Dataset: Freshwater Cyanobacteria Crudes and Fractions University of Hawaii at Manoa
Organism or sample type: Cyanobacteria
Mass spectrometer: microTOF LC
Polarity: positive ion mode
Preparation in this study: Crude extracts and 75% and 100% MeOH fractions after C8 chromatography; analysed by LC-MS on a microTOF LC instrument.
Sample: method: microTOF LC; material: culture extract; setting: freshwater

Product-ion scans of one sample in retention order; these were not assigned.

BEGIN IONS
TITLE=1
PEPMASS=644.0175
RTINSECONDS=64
168.0230 9
224.9329 12
352.8720 10
370.8905 12
374.8541 10
410.8536 8
421.8444 9
429.4590 12
485.3289 11
491.5276 12
491.8004 11
496.2308 11
510.5441 10
511.4259 9
514.2843 11
515.7689 14
519.9813 8
520.2866 9
525.3004 13
530.7283 13
547.2802 9
549.7435 14
550.0873 12
564.7459 9
565.1010 14
568.2432 11
569.7560 10
576.7462 11
579.2289 10
582.2552 11
582.7475 9
588.7335 15
591.6955 9
604.4589 9
606.0586 9
644.0202 100
END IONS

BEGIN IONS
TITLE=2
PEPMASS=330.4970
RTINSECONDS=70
194.9524 8
195.8702 9
201.8841 6
203.9636 8
209.8807 12
210.8728 7
224.9329 7
227.8952 9
232.8894 7
233.9001 10
234.9270 6
236.8655 6
237.8839 26
238.8790 13
242.9555 11
245.8890 15
247.8806 10
251.9518 6
254.8845 8
255.8852 11
263.9097 100
264.9130 14
265.9159 12
268.8504 7
269.8911 6
271.9216 7
274.8940 7
278.9719 6
280.8903 9
281.9193 6
286.9235 7
287.9105 17
291.9010 7
308.9029 10
310.9341 6
317.8695 8
END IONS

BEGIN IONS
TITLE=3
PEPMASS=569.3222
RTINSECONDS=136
239.0978 8
271.9274 11
291.9229 11
295.0789 10
365.3624 8
392.7740 8
396.2939 13
397.2843 8
409.1757 7
417.1833 9
434.8392 10
439.0232 7
457.8115 9
463.3255 8
463.8333 8
471.7471 8
475.8242 9
476.2854 12
477.1484 7
482.2863 8
484.7954 8
485.4834 9
487.4799 10
487.7614 8
491.7589 21
492.1638 7
498.8517 8
501.1135 9
506.2208 8
506.8259 8
510.4462 16
518.4055 12
519.3274 9
545.9390 9
552.7980 13
569.3227 100
END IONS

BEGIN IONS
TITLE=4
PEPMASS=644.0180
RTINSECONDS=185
256.8831 9
269.0386 6
314.8468 6
328.1273 7
332.3323 6
342.9796 6
345.0605 7
352.8721 6
365.8377 8
391.8144 7
392.8371 6
394.8448 7
414.8345 6
428.8734 7
431.3106 6
431.8535 7
431.9595 7
433.8030 6
438.7962 7
442.9857 7
456.4767 7
467.8674 6
470.2945 6
488.8039 10
491.7256 6
491.8811 6
503.2849 8
504.3437 7
510.9975 7
516.2744 9
519.2839 8
521.6252 6
579.1984 10
627.3976 7
636.7087 8
644.0203 100
END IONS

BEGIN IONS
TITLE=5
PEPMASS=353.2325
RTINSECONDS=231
144.0492 24
205.1123 20
207.0799 24
230.9778 26
234.8489 22
237.9755 27
242.0541 21
244.8777 30
245.8749 26
249.8516 28
254.8831 21
260.9037 24
263.8983 33
276.8316 33
276.9196 52
278.9249 21
281.8924 23
282.9153 37
290.9049 64
294.9232 50
296.0653 25
296.3615 21
302.8715 24
303.3709 25
306.9119 23
307.9178 21
308.9184 41
309.8897 22
317.2300 30
324.8677 30
334.2292 30
338.8836 23
341.1640 21
342.2245 21
344.8119 27
353.2299 100
END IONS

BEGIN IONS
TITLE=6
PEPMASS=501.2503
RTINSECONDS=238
237.1011 13
290.0526 15
299.9057 15
303.8263 15
324.8332 11
335.0066 14
336.1666 11
342.8380 13
344.6581 15
347.8369 10
348.1461 13
354.1545 11
355.0068 10
355.8120 12
368.8311 10
374.7925 11
384.3677 11
390.2010 15
392.8245 13
393.8106 10
404.4571 21
405.6631 11
410.8666 13
413.1310 10
415.7914 23
416.4676 14
420.3663 14
423.8369 19
425.8209 11
426.3340 12
430.4902 11
435.5175 12
438.8629 13
444.8305 12
449.8276 16
501.2495 100
END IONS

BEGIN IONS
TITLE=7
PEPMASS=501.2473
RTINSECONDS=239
175.0019 11
256.8321 14
279.0421 11
281.9245 13
313.7168 15
313.9426 13
314.8582 17
329.7923 12
333.3558 15
342.8261 14
353.8356 15
361.8010 12
362.3711 13
363.8288 13
375.7928 12
378.3179 14
379.1273 12
384.7927 13
387.6992 15
391.3729 12
393.4312 15
399.3581 14
410.7891 14
411.4742 19
413.8453 14
414.1292 12
417.1573 14
418.1083 12
419.4911 14
426.8323 14
450.4497 13
452.0204 12
457.2397 13
466.8586 17
478.8627 13
501.2527 100
END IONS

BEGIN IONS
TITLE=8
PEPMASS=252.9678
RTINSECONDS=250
173.0426 28
176.9638 26
185.7798 6
198.9153 23
216.8612 15
216.9457 33
217.9327 12
228.0797 26
232.8602 16
234.9546 52
235.9956 100
236.0958 18
236.8656 15
237.9981 56
238.9894 15
239.9396 31
248.9519 21
249.9323 23
250.8643 19
251.0218 38
END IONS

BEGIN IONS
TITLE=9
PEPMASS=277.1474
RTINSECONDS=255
166.1609 4
171.0443 4
173.9326 7
178.9280 7
186.9371 5
198.9339 51
199.9429 6
209.9333 3
216.8706 2
216.9446 24
217.9363 5
218.2528 3
218.9408 7
223.1106 8
232.8408 4
234.9540 100
235.9550 19
237.9558 6
239.7982 3
239.9561 5
240.9446 6
246.8480 10
250.8603 4
251.9215 8
252.9655 28
253.9288 8
256.9649 8
257.9673 4
258.9511 5
263.9397 7
267.0557 6
267.9524 6
269.9223 10
272.9001 5
END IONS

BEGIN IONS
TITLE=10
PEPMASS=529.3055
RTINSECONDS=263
271.9322 6
272.9165 5
298.3732 6
312.8367 6
339.8348 7
341.9533 5
367.2413 5
374.8247 7
378.8237 6
379.8128 7
381.1128 6
387.8750 7
394.7726 5
396.8652 7
398.8487 5
403.2914 7
405.2780 8
408.4462 6
412.4445 6
412.8848 6
416.7928 7
420.8276 6
422.1326 7
423.6663 7
431.8852 6
432.5029 6
446.4944 8
450.8286 5
452.7910 6
454.7759 5
457.7306 6
506.8184 10
510.2447 6
526.6456 8
527.2994 10
529.3045 100
END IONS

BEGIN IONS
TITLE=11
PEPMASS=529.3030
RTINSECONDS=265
227.0988 18
246.1174 17
271.0919 17
311.0952 16
331.0205 18
342.8262 15
350.8752 15
360.8438 18
369.1494 16
374.8839 19
378.8016 17
382.7821 15
388.8674 15
389.9996 18
397.4369 20
399.1416 17
404.8290 16
405.8429 22
408.8663 15
413.4938 24
414.7911 18
430.1596 17
431.8271 16
432.8079 40
433.2722 17
436.8173 24
442.5028 16
451.5056 18
453.1053 15
454.4633 19
456.8264 19
466.7072 18
499.1463 19
511.5558 19
527.2841 73
529.3041 100
END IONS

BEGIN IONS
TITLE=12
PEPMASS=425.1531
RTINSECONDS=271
225.0880 55
239.0880 51
244.8988 53
245.8775 78
251.9114 71
257.2511 61
262.9258 80
263.0602 53
275.8574 57
276.8634 57
283.8652 51
293.9085 59
300.2370 55
308.9142 100
313.2036 88
314.1460 71
318.1811 78
318.8181 76
320.1855 55
330.8846 69
331.2221 67
331.8212 69
332.2316 82
333.3608 59
335.8511 59
336.8597 78
338.8836 94
342.3660 63
342.8734 51
345.1790 65
357.8591 63
365.9353 63
366.8654 53
377.2134 53
379.9439 55
405.2010 78
END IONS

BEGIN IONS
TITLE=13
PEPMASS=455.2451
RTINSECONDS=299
197.8559 27
221.1061 24
235.8855 27
257.0977 25
263.8466 31
285.8556 30
289.0113 28
294.1709 38
301.1516 41
303.0602 22
304.8383 25
312.3706 26
314.8505 43
315.8204 29
324.3409 24
324.8562 35
325.3390 28
331.8445 28
341.8119 31
350.1472 27
350.8584 31
352.8242 26
360.8680 27
368.8866 24
374.9160 24
383.3436 24
383.4684 26
390.3647 26
392.1715 25
396.8961 31
404.0727 25
414.8650 33
419.8437 29
434.1644 24
437.8754 31
455.2496 100
END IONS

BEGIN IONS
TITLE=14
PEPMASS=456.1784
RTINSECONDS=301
226.0817 19
230.9382 21
234.8684 18
262.9258 21
266.8579 23
282.8565 26
326.7086 21
328.9015 19
334.8662 23
337.1239 30
341.1443 19
342.3661 19
346.3999 19
350.0041 21
350.8716 34
355.1312 72
361.8179 19
373.1467 51
373.9908 23
375.8876 19
391.1481 98
396.8308 23
397.8564 22
401.0925 22
401.9995 23
404.8547 39
408.2221 23
408.8148 19
409.1546 100
410.1693 21
413.2693 34
415.2716 19
415.8590 34
421.0070 19
437.3553 19
453.3283 21
END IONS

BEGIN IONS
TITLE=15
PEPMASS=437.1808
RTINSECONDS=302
181.0061 14
204.0092 10
225.1242 13
245.9874 10
246.9381 10
258.9976 10
273.8593 14
276.8741 13
283.1589 13
293.1331 10
294.1162 10
295.0133 19
295.1995 11
309.8448 10
314.8582 14
315.8204 12
328.2545 13
330.8234 10
332.8743 15
337.1140 33
346.1983 11
355.1286 15
357.9619 10
361.8738 12
367.7179 10
368.8891 21
371.0871 13
373.1389 24
374.1403 14
378.8593 15
391.1489 100
392.9888 14
394.2282 14
397.8310 13
406.9866 10
409.1610 46
END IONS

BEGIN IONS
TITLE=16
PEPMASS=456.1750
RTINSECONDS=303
211.9516 13
222.9012 14
244.8789 13
261.8726 11
298.8138 11
305.8408 12
306.8450 11
307.3700 10
314.8426 14
322.1847 12
325.2470 10
327.1812 10
328.8206 12
331.3686 10
333.8598 27
334.8589 10
337.1209 51
339.1056 11
347.3022 11
355.1285 71
357.0877 12
366.1915 12
367.7912 14
372.8821 11
373.1447 45
384.2178 15
385.6811 10
387.8625 13
391.1520 100
392.1507 14
394.2535 17
397.8310 17
409.1567 64
413.2675 11
414.1701 14
414.8560 16
END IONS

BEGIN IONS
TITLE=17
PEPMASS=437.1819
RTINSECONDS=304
218.0645 13
251.9215 11
285.0155 10
293.3296 11
294.8272 11
295.0243 12
302.3060 11
304.8383 9
305.8854 9
313.8749 9
314.8510 9
333.3093 9
337.1143 42
349.1579 9
350.3262 10
351.8311 9
355.1297 23
356.9914 10
357.1359 10
357.9676 9
359.0011 9
364.8752 9
372.9949 10
373.1472 26
373.8552 11
374.9680 9
382.3209 9
390.9948 11
391.1525 100
392.1538 13
393.9875 9
401.4914 23
407.1199 13
409.1585 48
410.9959 10
414.8994 10
END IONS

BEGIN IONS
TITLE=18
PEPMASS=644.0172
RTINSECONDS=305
225.9763 8
291.0522 10
331.1365 9
337.1117 10
337.2310 8
343.1287 16
367.0703 7
380.3914 8
392.1552 8
401.6928 8
410.0015 9
422.4601 8
428.7594 10
432.9538 8
441.0424 7
441.4174 9
459.7513 12
478.8348 8
488.1418 13
492.2771 11
493.1544 12
499.8759 10
501.5133 10
502.5702 9
517.2523 10
528.5931 8
537.0390 10
539.5533 9
557.4981 9
570.4108 8
571.7513 8
578.3704 10
581.9745 9
603.0495 8
614.9895 8
644.0137 100
END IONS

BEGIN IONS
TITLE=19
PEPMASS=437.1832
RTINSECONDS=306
228.9277 20
233.8925 20
277.0397 16
279.8520 21
303.8152 17
304.8591 18
307.1577 15
308.1528 20
314.3494 15
326.9853 18
331.8793 15
337.1147 55
338.1175 21
340.9168 16
344.8238 16
351.1021 14
355.1294 53
356.1449 16
362.6989 17
363.0146 17
368.8883 15
373.1462 48
374.1413 26
378.8668 15
380.9386 16
388.0005 15
389.8568 17
390.0248 16
391.1558 100
392.1605 46
408.1191 19
409.1559 47
410.1632 22
411.1568 19
414.8690 20
430.1271 29
END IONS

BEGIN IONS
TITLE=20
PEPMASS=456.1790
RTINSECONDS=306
196.9871 14
215.0346 13
234.8684 11
240.1043 12
240.9941 14
245.8727 16
260.9141 12
283.8867 13
284.1445 11
294.3677 11
295.3309 14
330.8002 18
337.1174 27
338.1272 18
342.1757 22
347.8763 12
351.8705 14
353.8294 14
355.1242 45
356.1367 17
356.8951 12
367.3757 14
368.8944 16
373.1379 42
383.9929 12
390.9092 16
391.1500 100
392.1737 19
397.1447 14
401.0287 12
409.1653 72
410.1564 16
413.2575 16
414.4926 17
414.8656 13
420.3533 12
END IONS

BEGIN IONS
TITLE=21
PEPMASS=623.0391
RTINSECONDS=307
229.9319 5
245.9433 10
247.9327 5
248.9205 4
250.9108 5
254.9289 8
267.9506 5
269.9508 8
287.9532 8
289.9512 10
291.9425 6
292.9315 4
311.9602 5
329.9623 6
331.9566 7
332.9377 4
333.9502 9
350.9558 5
351.9657 11
373.9662 6
391.9802 15
393.9762 11
394.9713 5
413.9794 23
415.9753 9
451.1243 6
455.9883 14
457.9872 5
471.8026 6
475.9937 23
477.9951 19
479.0048 5
540.0118 68
541.0183 5
558.0240 12
623.0357 100
END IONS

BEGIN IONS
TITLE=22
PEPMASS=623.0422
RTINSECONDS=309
232.9233 6
247.9492 6
253.0053 7
267.9527 6
268.9942 7
269.9435 7
271.9323 7
274.9380 19
287.9539 10
289.9481 13
291.9490 8
309.9654 6
310.9983 8
329.9698 10
331.9590 12
332.9426 6
351.9602 16
352.9409 6
353.9565 8
354.9362 7
373.9730 9
393.9731 41
395.9734 6
409.1592 7
413.9811 20
415.9716 18
422.1195 6
455.9903 23
457.9890 7
475.9960 28
477.9958 40
490.1907 6
540.0089 91
541.0046 6
558.0215 38
623.0399 100
END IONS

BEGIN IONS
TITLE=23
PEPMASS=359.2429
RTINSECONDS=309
194.9080 8
223.0726 9
224.0352 9
225.8517 11
226.9067 8
236.8656 11
240.9941 9
243.8682 14
244.8742 11
244.9488 10
246.8881 9
247.0383 11
251.9114 9
253.9210 9
254.8795 21
260.0088 9
260.9141 13
263.8776 9
267.8481 8
268.9237 9
270.8821 9
293.8757 11
300.0493 9
300.9001 9
303.0269 11
304.3377 9
308.9366 9
311.0511 17
313.0285 11
329.8921 10
337.1072 8
338.8836 10
346.8930 9
350.8633 8
355.1429 11
359.2436 100
END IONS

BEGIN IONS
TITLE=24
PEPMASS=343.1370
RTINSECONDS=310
214.0542 20
238.1525 17
242.9475 10
248.9456 11
252.8735 12
252.9546 12
254.8846 30
258.9203 19
259.8957 11
270.9450 26
271.8902 18
275.8991 21
276.8741 20
278.9676 11
284.8649 19
284.9617 15
288.9030 12
290.0417 11
290.1503 13
295.9008 22
297.8999 17
298.3732 15
299.9008 19
300.9001 16
303.1564 11
307.1577 20
308.8694 13
311.8341 13
317.9083 20
318.1925 18
321.1558 13
329.0634 12
329.8734 15
340.3521 10
341.1523 15
343.1353 100
END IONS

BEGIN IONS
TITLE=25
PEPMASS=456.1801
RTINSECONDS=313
189.0172 7
256.9036 9
266.8579 9
278.0283 10
296.8336 8
300.9333 8
304.3377 9
321.8644 10
327.8388 9
330.8118 9
335.8628 9
337.1247 10
342.8262 7
344.8120 11
348.9912 8
350.8651 9
351.8311 7
355.1353 23
355.8361 9
356.1167 9
370.8889 14
373.1371 31
384.8678 9
390.2262 9
391.1482 100
395.1815 9
395.8373 7
397.8564 7
398.7724 9
409.1616 28
411.3449 11
412.1987 12
413.2736 11
414.8860 8
434.8792 9
440.6677 8
END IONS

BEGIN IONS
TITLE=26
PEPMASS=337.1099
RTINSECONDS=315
199.1132 13
220.1120 8
227.0316 13
239.8871 8
250.9007 10
256.1991 10
256.9709 16
258.9028 24
260.9193 10
261.1922 9
263.1636 12
266.0117 15
266.9652 8
269.0073 14
269.9177 10
273.9226 11
274.9972 8
275.2324 13
276.9222 28
277.9145 14
278.8998 18
288.9030 9
294.9196 36
295.9000 8
296.9360 8
297.8999 9
299.9057 9
300.0051 10
302.0401 17
309.9122 8
311.0354 14
312.9337 16
314.9374 12
319.0345 9
335.2089 14
337.1057 100
END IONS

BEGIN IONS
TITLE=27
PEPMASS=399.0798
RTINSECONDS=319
197.0178 20
215.0285 28
225.8613 17
234.1266 22
243.8824 24
266.8475 43
267.0597 45
270.9450 16
273.8818 20
279.8946 26
286.0820 19
291.8685 21
293.8846 17
294.8382 20
302.8716 17
313.2202 20
313.8434 22
314.8582 30
315.1750 21
328.0235 25
329.8849 26
330.0470 22
343.8775 18
352.3575 20
357.1520 100
358.1540 17
359.2268 20
368.8792 17
369.0515 21
371.0849 89
372.0825 22
381.3369 17
385.0429 18
389.0847 25
391.9912 23
399.0774 96
END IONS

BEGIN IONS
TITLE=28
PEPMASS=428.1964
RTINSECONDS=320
183.0444 10
196.0220 10
228.0645 9
248.1417 10
262.9258 8
266.1531 47
293.0598 32
304.1598 9
313.2219 12
314.8130 9
317.9310 8
324.3509 14
331.2150 15
332.8555 9
338.8836 10
344.8436 11
347.1794 100
347.6807 44
348.1866 30
352.1421 14
362.1528 11
366.8749 12
367.6812 15
370.8661 11
371.6522 9
376.0153 20
387.2439 10
388.1764 10
389.9996 12
391.0074 8
408.0066 15
413.0144 9
418.1475 9
419.1909 10
419.7053 9
420.1965 8
END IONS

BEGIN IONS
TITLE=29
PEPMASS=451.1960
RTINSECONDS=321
250.8766 13
290.1178 15
297.8999 15
303.1379 13
307.3700 20
314.8582 13
320.8857 16
332.8648 25
351.1359 39
352.1397 20
356.1368 20
360.3475 13
368.8656 18
369.0148 13
369.1434 40
370.6697 14
373.2515 15
378.0237 17
378.4543 13
387.1514 68
388.1764 26
389.1566 16
392.8875 18
396.3575 17
401.0032 14
405.1635 100
405.8301 13
406.1713 42
410.1963 20
415.5029 17
417.5090 16
423.1741 73
425.1766 14
426.4921 17
428.1699 17
436.9688 13
END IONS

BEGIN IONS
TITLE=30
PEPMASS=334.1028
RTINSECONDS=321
186.9285 30
196.9334 17
224.8947 17
227.1565 18
230.8801 29
234.9008 48
236.9147 25
242.8979 22
244.8889 23
246.8881 23
247.8807 22
250.0230 29
252.0531 35
252.9086 20
254.8947 45
256.8607 23
258.9073 39
264.3023 24
266.8683 39
272.8943 48
275.9203 20
276.9090 100
283.1032 16
290.8937 23
291.9012 17
294.9294 91
297.8889 39
299.9070 68
300.9222 19
307.8955 24
312.9270 26
313.9427 17
314.8017 19
315.8481 18
317.9424 33
318.0560 35
END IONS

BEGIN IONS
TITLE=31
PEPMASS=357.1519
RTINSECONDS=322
187.9059 25
193.9480 16
224.9712 13
227.9065 21
231.8400 15
242.1037 11
248.8853 16
250.8401 15
251.9215 13
255.0576 21
256.8941 14
256.9751 14
262.9258 45
263.9501 12
264.9736 12
265.0418 12
266.8683 14
272.9353 11
273.0371 12
274.8835 11
285.8771 24
288.8932 17
290.9061 14
293.8867 19
305.3394 13
309.1720 17
309.9346 12
310.9567 12
312.9467 13
314.1912 17
327.1812 12
327.9543 18
338.8484 12
340.0464 16
355.2832 13
357.1527 100
END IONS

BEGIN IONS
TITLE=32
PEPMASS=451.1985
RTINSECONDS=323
252.0227 10
260.0088 7
282.8351 9
300.8669 7
344.0666 9
349.1698 9
351.1320 35
352.1398 28
353.8188 8
353.9867 8
365.1675 8
369.0270 7
369.1440 39
370.1814 8
371.9718 7
378.9843 8
387.1537 44
387.8451 9
390.3900 8
392.9889 7
393.1658 7
394.1650 8
405.1685 100
406.1705 25
407.3748 8
408.1309 9
409.4982 8
409.8337 9
410.1703 8
414.9989 8
419.3345 8
421.1464 8
423.1745 52
424.1716 12
426.1509 9
428.1803 15
END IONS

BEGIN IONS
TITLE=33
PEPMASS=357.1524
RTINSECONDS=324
157.9253 19
188.8770 13
199.0502 12
216.8988 17
219.1201 18
221.8841 18
226.9067 15
237.0815 15
239.0830 11
244.8770 18
248.9456 11
258.8892 12
262.9052 13
263.8880 13
264.9098 14
267.9211 12
269.9282 22
271.8797 14
274.9787 14
275.9732 11
278.8805 11
288.8921 17
295.2104 15
295.3419 13
298.1530 13
306.1754 12
306.8785 26
308.9007 12
309.1789 17
312.9750 11
317.9424 16
321.3957 14
330.9090 21
335.1623 14
349.8134 14
357.1483 100
END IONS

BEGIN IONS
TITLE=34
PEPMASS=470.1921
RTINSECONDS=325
230.9576 7
240.9908 5
252.8735 5
256.0009 5
306.1419 5
310.1367 5
321.9445 5
338.7780 5
343.0033 6
345.2316 5
351.1371 16
351.8311 5
355.0309 5
356.8108 5
357.1420 5
369.1422 31
385.1180 6
387.1560 38
389.9902 10
390.3648 6
392.8372 5
394.6714 8
403.2402 5
405.1687 100
406.1617 5
407.1570 5
408.9566 5
423.1772 36
424.0995 5
424.1896 9
425.3212 6
428.1820 10
437.9688 6
438.9832 5
446.9930 9
453.8322 5
END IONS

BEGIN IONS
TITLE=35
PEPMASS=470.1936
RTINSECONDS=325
235.0541 5
275.8250 6
277.0077 8
282.0209 7
303.0380 6
306.3427 6
306.9678 5
312.0143 8
329.8965 7
333.8565 5
345.1079 7
351.1361 66
366.8505 8
369.1445 33
370.1506 9
375.8175 7
378.0126 7
380.9859 5
382.9194 6
386.1570 7
387.1579 40
388.1550 11
392.8246 7
394.6714 7
405.1685 100
406.1721 12
408.1648 5
409.0082 12
412.7808 5
423.1755 60
424.1857 7
428.1861 6
430.8413 6
437.9855 5
444.1403 6
467.1618 7
END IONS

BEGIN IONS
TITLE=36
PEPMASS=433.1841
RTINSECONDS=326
222.9736 10
240.9846 6
259.0074 6
277.0098 13
292.3587 5
295.0191 10
303.7375 7
310.0469 7
351.1389 58
351.6590 6
352.1353 25
353.1234 11
360.1407 10
361.1588 7
369.1450 50
370.1484 27
378.1517 12
378.6528 6
387.1553 80
387.6613 24
388.1645 10
388.2553 5
389.1604 17
396.1642 35
396.6638 15
397.1748 8
397.6625 5
399.6584 5
405.1658 100
406.1689 31
407.1634 5
408.0466 5
412.2016 6
414.2628 5
423.1788 57
424.1801 7
END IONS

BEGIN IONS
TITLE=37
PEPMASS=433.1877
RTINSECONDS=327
222.9818 11
242.0046 5
259.0034 7
277.0094 13
278.0134 6
281.0155 4
295.0273 9
300.1045 5
305.8297 5
335.0106 5
351.1341 54
352.1363 13
360.1446 7
360.6501 7
369.1480 70
370.1507 13
371.1508 9
378.1543 12
378.9844 5
379.1526 9
379.8197 4
387.1545 97
387.6582 30
388.1574 10
389.1542 10
396.1689 10
396.6656 12
397.1664 6
400.7735 4
405.1649 100
406.1683 30
407.1614 13
408.1655 6
421.1771 4
423.1773 45
424.1721 11
END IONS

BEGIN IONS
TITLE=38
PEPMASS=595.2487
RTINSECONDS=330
223.9589 12
234.0973 12
264.9812 15
282.9836 27
313.2143 19
331.2230 22
356.8348 11
360.8847 12
371.8120 12
423.1286 17
425.0978 11
435.1983 12
446.4944 12
446.9660 14
449.1114 13
458.8360 14
464.8637 12
467.1894 18
476.0908 13
495.9755 14
499.9300 11
500.3006 12
503.4423 13
516.0931 13
519.0370 14
524.1179 11
528.3146 12
528.8076 11
529.1305 12
534.2359 14
547.0865 23
550.5362 14
565.0981 12
575.1249 14
579.2599 12
595.2518 100
END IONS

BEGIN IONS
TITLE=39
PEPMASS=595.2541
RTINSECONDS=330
212.9365 8
224.0829 7
264.9751 8
282.9843 33
291.1393 6
295.2008 13
300.9933 25
313.2090 8
329.1443 9
345.1198 6
347.1715 9
357.0068 11
357.1427 6
375.0321 13
385.1709 7
398.4797 7
411.2415 6
423.9420 6
434.2148 7
463.8293 7
465.9501 7
473.2021 6
475.0760 7
478.7930 7
498.2068 7
505.9198 9
519.7925 8
530.0891 8
547.0891 11
553.2618 10
562.2796 10
565.0783 8
566.8690 6
589.2598 7
592.0794 7
595.2534 100
END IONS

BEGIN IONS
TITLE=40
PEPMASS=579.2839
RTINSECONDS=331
235.1127 21
245.8775 19
249.0060 19
261.0171 21
316.1263 19
325.0631 18
353.2688 100
354.2713 93
359.9053 20
369.1495 23
387.1598 26
391.8019 19
401.1632 19
412.7813 18
424.0207 18
428.0997 19
445.7270 18
457.4579 26
463.2708 18
467.9135 22
469.8524 18
470.8616 18
479.2813 19
481.3166 23
483.5472 24
486.8188 19
495.1382 23
501.1850 19
516.2234 18
531.1444 41
533.1261 26
534.6191 19
537.2015 22
544.7673 19
552.1078 19
579.2836 37
END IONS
